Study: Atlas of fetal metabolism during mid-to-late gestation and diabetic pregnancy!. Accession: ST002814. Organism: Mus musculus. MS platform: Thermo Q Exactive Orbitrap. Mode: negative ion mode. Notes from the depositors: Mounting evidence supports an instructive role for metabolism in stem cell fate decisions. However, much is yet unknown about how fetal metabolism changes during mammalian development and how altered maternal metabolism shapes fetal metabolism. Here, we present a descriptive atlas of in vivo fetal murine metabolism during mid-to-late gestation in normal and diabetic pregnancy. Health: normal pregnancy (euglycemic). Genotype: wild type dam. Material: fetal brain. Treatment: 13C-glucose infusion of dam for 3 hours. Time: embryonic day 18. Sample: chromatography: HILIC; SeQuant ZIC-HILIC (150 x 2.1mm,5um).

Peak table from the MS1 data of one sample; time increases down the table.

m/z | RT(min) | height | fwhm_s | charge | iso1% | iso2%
99.0159 | 5.23 | 1.7e4 | 19 | - | - | -
80.9726 | 5.23 | 1.6e4 | 19 | - | - | -
143.0056 | 5.23 | 1.3e4 | 16 | - | - | -
314.1012 | 5.23 | 1.1e4 | 13 | - | - | -
228.0861 | 5.23 | 1.1e4 | 25 | - | - | -
221.0179 | 5.28 | 1.5e5 | 25 | - | - | -
222.0965 | 5.28 | 1.0e5 | 35 | - | - | -
317.0162 | 5.28 | 8.4e4 | 22 | - | - | -
421.0622 | 5.28 | 4.0e4 | 22 | - | - | -
191.0894 | 5.28 | 4.0e4 | 16 | - | - | -
381.0651 | 5.28 | 2.5e4 | 22 | - | - | -
359.0735 | 5.28 | 2.4e4 | 41 | - | - | -
261.0108 | 5.28 | 2.0e4 | 22 | - | - | -
422.1408 | 5.28 | 1.3e4 | 13 | - | - | -
157.0237 | 5.28 | 1.0e4 | 19 | - | - | -
191.0108 | 5.33 | 7.0e4 | 44 | - | - | -
190.9468 | 5.33 | 5.8e4 | 29 | - | - | -
121.0489 | 5.33 | 4.8e4 | 28 | - | - | -
371.9724 | 5.33 | 3.5e4 | 57 | - | - | -
191.0543 | 5.33 | 3.3e4 | 29 | - | - | -
158.0202 | 5.33 | 3.2e4 | 29 | - | - | -
129.0118 | 5.33 | 3.1e4 | 19 | - | - | -
390.0781 | 5.33 | 3.1e4 | 32 | - | - | -
128.9781 | 5.33 | 3.0e4 | 32 | - | - | -
182.9293 | 5.33 | 2.9e4 | 38 | - | - | -
190.9822 | 5.33 | 2.8e4 | 23 | - | - | -
265.0080 | 5.33 | 2.6e4 | 25 | - | - | -
190.9988 | 5.33 | 2.6e4 | 19 | - | - | -
413.0443 | 5.33 | 2.6e4 | 16 | - | - | -
391.0305 | 5.33 | 2.5e4 | 26 | - | - | -
405.0263 | 5.33 | 2.5e4 | 13 | - | - | -
198.9609 | 5.33 | 2.2e4 | 19 | - | - | -
373.0518 | 5.33 | 2.2e4 | 32 | - | - | -
165.9953 | 5.33 | 1.6e4 | 32 | - | - | -
248.0673 | 5.33 | 1.5e4 | 19 | - | - | -
129.0073 | 5.33 | 1.4e4 | 23 | - | - | -
251.1636 | 5.33 | 1.1e4 | 35 | - | - | -
173.0549 | 5.39 | 1.9e5 | 32 | 1 | 10 | -
212.9999 | 5.39 | 7.1e4 | 35 | - | - | -
402.1051 | 5.39 | 5.3e4 | 32 | - | - | -
414.1229 | 5.39 | 3.0e4 | 22 | - | - | -
363.0723 | 5.39 | 2.9e4 | 19 | - | - | -
261.0044 | 5.39 | 2.5e4 | 32 | - | - | -
388.0792 | 5.39 | 2.5e4 | 19 | - | - | -
351.0547 | 5.39 | 2.1e4 | 19 | - | - | -
171.0396 | 5.39 | 2.0e4 | 60 | - | - | -
275.0006 | 5.39 | 1.7e4 | 29 | - | - | -
193.0347 | 5.39 | 1.7e4 | 41 | - | - | -
252.9926 | 5.39 | 1.4e4 | 26 | - | - | -
109.0389 | 5.39 | 1.4e4 | 32 | - | - | -
146.0804 | 5.44 | 1.4e5 | 29 | - | - | -
191.0270 | 5.44 | 7.8e4 | 51 | - | - | -
190.9884 | 5.44 | 6.8e4 | 54 | - | - | -
191.0250 | 5.44 | 6.0e4 | 35 | - | - | -
129.0011 | 5.44 | 3.7e4 | 54 | - | - | -
433.1914 | 5.44 | 3.2e4 | 26 | - | - | -
110.0341 | 5.44 | 2.7e4 | 26 | - | - | -
236.0585 | 5.44 | 2.6e4 | 26 | - | - | -
453.1634 | 5.44 | 2.1e4 | 26 | - | - | -
166.0599 | 5.44 | 2.0e4 | 88 | - | - | -
421.1659 | 5.44 | 1.8e4 | 32 | - | - | -
373.9692 | 5.44 | 1.7e4 | 48 | - | - | -
392.1653 | 5.44 | 1.4e4 | 22 | - | - | -
230.9847 | 5.44 | 1.3e4 | 48 | - | - | -
326.0585 | 5.44 | 1.2e4 | 16 | - | - | -
443.1048 | 5.49 | 7.1e4 | 19 | - | - | -
116.0737 | 5.49 | 2.9e4 | 19 | - | - | -
191.0063 | 5.49 | 2.8e4 | 57 | - | - | -
351.0691 | 5.49 | 2.7e4 | 16 | - | - | -
81.0441 | 5.49 | 2.2e4 | 22 | - | - | -
223.0266 | 5.49 | 1.9e4 | 29 | - | - | -
217.0143 | 5.49 | 1.7e4 | 35 | - | - | -
243.0729 | 5.49 | 1.6e4 | 13 | - | - | -
122.0230 | 5.49 | 1.5e4 | 76 | - | - | -
304.0509 | 5.49 | 1.3e4 | 19 | - | - | -
94.9820 | 5.49 | 1.0e4 | 19 | - | - | -
250.0706 | 5.54 | 1.3e5 | 26 | 1 | 14 | -
435.0866 | 5.54 | 1.1e5 | 26 | 1 | 17 | -
376.1163 | 5.54 | 9.0e4 | 38 | 1 | 16 | -
343.0512 | 5.54 | 7.4e4 | 26 | - | - | -
116.0833 | 5.54 | 4.5e4 | 22 | - | - | -
454.1475 | 5.54 | 4.3e4 | 29 | - | - | -
264.0587 | 5.54 | 4.3e4 | 32 | - | - | -
187.0956 | 5.54 | 4.1e4 | 35 | - | - | -
125.0338 | 5.54 | 3.4e4 | 29 | - | - | -
412.1072 | 5.54 | 3.3e4 | 48 | - | - | -
129.0226 | 5.54 | 3.3e4 | 32 | - | - | -
305.0794 | 5.54 | 2.2e4 | 26 | - | - | -
308.0973 | 5.54 | 2.1e4 | 35 | - | - | -
364.9828 | 5.54 | 1.9e4 | 48 | - | - | -
216.0132 | 5.54 | 1.7e4 | 41 | - | - | -
432.1035 | 5.54 | 1.4e4 | 22 | - | - | -
260.1277 | 5.54 | 1.1e4 | 19 | - | - | -
206.9482 | 5.54 | 1.0e4 | 16 | - | - | -
148.0611 | 5.60 | 6.0e4 | 23 | - | - | -
182.9374 | 5.60 | 5.2e4 | 13 | - | - | -
191.0488 | 5.60 | 5.2e4 | 41 | - | - | -
184.9662 | 5.60 | 5.1e4 | 104 | - | - | -
182.8958 | 5.60 | 5.0e4 | 67 | - | - | -
175.0708 | 5.60 | 4.4e4 | 57 | - | - | -
171.0758 | 5.60 | 3.9e4 | 45 | - | - | -
188.9376 | 5.60 | 3.2e4 | 29 | - | - | -
158.0442 | 5.60 | 3.0e4 | 26 | - | - | -
327.0428 | 5.60 | 2.6e4 | 23 | - | - | -
154.9454 | 5.60 | 2.6e4 | 79 | - | - | -
191.0022 | 5.60 | 2.4e4 | 19 | - | - | -
279.0970 | 5.60 | 2.4e4 | 32 | - | - | -
280.1034 | 5.60 | 2.3e4 | 23 | - | - | -
345.0206 | 5.60 | 2.1e4 | 23 | - | - | -
487.1288 | 5.60 | 1.9e4 | 19 | - | - | -
305.0351 | 5.60 | 1.9e4 | 19 | - | - | -
191.0322 | 5.60 | 1.8e4 | 32 | - | - | -
184.8925 | 5.60 | 1.6e4 | 44 | - | - | -
362.1119 | 5.60 | 1.5e4 | 13 | - | - | -
174.9760 | 5.60 | 1.3e4 | 16 | - | - | -
220.9347 | 5.60 | 1.2e4 | 35 | - | - | -
134.9593 | 5.60 | 9.4e3 | 35 | - | - | -
265.0428 | 5.65 | 7.8e4 | 26 | - | - | -
302.1341 | 5.65 | 3.6e4 | 32 | - | - | -
116.0557 | 5.65 | 3.5e4 | 23 | - | - | -
417.0763 | 5.65 | 2.8e4 | 23 | - | - | -
384.0948 | 5.65 | 2.5e4 | 32 | - | - | -
192.0862 | 5.65 | 2.5e4 | 23 | - | - | -
395.0935 | 5.65 | 2.3e4 | 19 | - | - | -
290.0276 | 5.65 | 2.3e4 | 35 | - | - | -
140.9763 | 5.65 | 2.2e4 | 48 | - | - | -
208.0685 | 5.65 | 1.8e4 | 16 | - | - | -
127.0383 | 5.65 | 1.7e4 | 129 | - | - | -
338.1075 | 5.65 | 1.6e4 | 23 | - | - | -
312.0093 | 5.65 | 1.4e4 | 26 | - | - | -
151.0389 | 5.65 | 1.4e4 | 64 | - | - | -
244.0579 | 5.65 | 1.2e4 | 16 | - | - | -
264.1590 | 5.65 | 1.2e4 | 47 | - | - | -
156.9414 | 5.65 | 1.1e4 | 19 | - | - | -
233.0763 | 5.71 | 1.5e5 | 28 | 1 | 14 | -
784.1457 | 5.71 | 8.1e4 | 22 | 1 | 36 | -
143.0444 | 5.71 | 6.6e4 | 28 | - | - | -
391.5692 | 5.71 | 3.7e4 | 23 | - | - | -
129.0123 | 5.71 | 3.2e4 | 42 | - | - | -
116.1029 | 5.71 | 2.6e4 | 23 | - | - | -
355.0959 | 5.71 | 2.1e4 | 29 | - | - | -
298.9117 | 5.71 | 1.9e4 | 29 | - | - | -
185.0265 | 5.71 | 1.5e4 | 38 | - | - | -
336.1184 | 5.71 | 1.5e4 | 13 | - | - | -
152.0214 | 5.71 | 1.5e4 | 22 | - | - | -
138.9396 | 5.71 | 1.1e4 | 26 | - | - | -
105.0176 | 5.76 | 1.2e5 | 26 | - | - | -
371.0811 | 5.76 | 3.2e4 | 25 | - | - | -
194.9895 | 5.76 | 1.8e4 | 23 | - | - | -
152.0004 | 5.76 | 1.7e4 | 16 | - | - | -
108.0276 | 5.76 | 1.4e4 | 16 | - | - | -
134.9712 | 5.76 | 1.4e4 | 26 | - | - | -
165.0750 | 5.81 | 1.7e5 | 26 | 1 | 10 | -
96.9757 | 5.81 | 5.2e4 | 239 | - | - | -
347.0237 | 5.81 | 3.8e4 | 50 | - | - | -
296.0719 | 5.81 | 3.3e4 | 19 | - | - | -
341.0707 | 5.81 | 2.6e4 | 22 | - | - | -
360.1028 | 5.81 | 2.6e4 | 22 | - | - | -
433.0710 | 5.81 | 1.8e4 | 29 | - | - | -
185.0551 | 5.81 | 1.2e4 | 29 | - | - | -
365.0340 | 5.87 | 8.3e4 | 69 | - | - | -
236.0032 | 5.87 | 8.1e4 | 41 | - | - | -
116.9267 | 5.87 | 5.5e4 | 35 | - | - | -
114.0674 | 5.87 | 4.8e4 | 31 | - | - | -
177.0389 | 5.87 | 4.0e4 | 28 | - | - | -
145.0600 | 5.87 | 3.8e4 | 25 | - | - | -
205.0810 | 5.87 | 3.2e4 | 22 | - | - | -
423.0872 | 5.87 | 2.5e4 | 19 | - | - | -
253.0298 | 5.87 | 2.5e4 | 47 | - | - | -
308.0112 | 5.87 | 2.4e4 | 25 | - | - | -
369.1084 | 5.87 | 2.2e4 | 19 | - | - | -
306.0561 | 5.87 | 2.2e4 | 25 | - | - | -
283.0769 | 5.87 | 1.7e4 | 25 | - | - | -
258.0135 | 5.87 | 1.5e4 | 22 | - | - | -
278.0869 | 5.87 | 1.4e4 | 13 | - | - | -
131.0444 | 5.92 | 1.8e5 | 22 | - | - | -
88.0387 | 5.92 | 1.7e5 | 22 | - | - | -
372.9686 | 5.92 | 1.2e5 | 60 | - | - | -
187.1070 | 5.92 | 1.2e5 | 22 | - | - | -
381.0289 | 5.92 | 1.1e5 | 35 | 1 | 12 | -
242.0395 | 5.92 | 9.0e4 | 28 | - | - | -
293.9956 | 5.92 | 8.7e4 | 57 | - | - | -
413.1341 | 5.92 | 8.5e4 | 28 | 1 | 20 | -
222.0424 | 5.92 | 7.9e4 | 19 | - | - | -
254.0323 | 5.92 | 6.7e4 | 22 | - | - | -
212.0216 | 5.92 | 6.4e4 | 19 | - | - | -
429.1488 | 5.92 | 6.2e4 | 41 | 1 | 22 | -
114.0412 | 5.92 | 5.5e4 | 15 | - | - | -
305.0610 | 5.92 | 5.4e4 | 19 | - | - | -
226.0374 | 5.92 | 5.0e4 | 22 | - | - | -
114.0576 | 5.92 | 3.9e4 | 19 | - | - | -
138.0211 | 5.92 | 3.7e4 | 19 | - | - | -
414.1494 | 5.92 | 3.5e4 | 13 | - | - | -
189.0747 | 5.92 | 3.1e4 | 85 | - | - | -
240.0531 | 5.92 | 2.9e4 | 32 | - | - | -
334.1003 | 5.92 | 2.7e4 | 16 | - | - | -
406.8999 | 5.92 | 2.6e4 | 22 | - | - | -
317.1099 | 5.92 | 2.3e4 | 25 | - | - | -
129.0369 | 5.92 | 2.3e4 | 47 | - | - | -
235.9519 | 5.92 | 2.0e4 | 22 | - | - | -
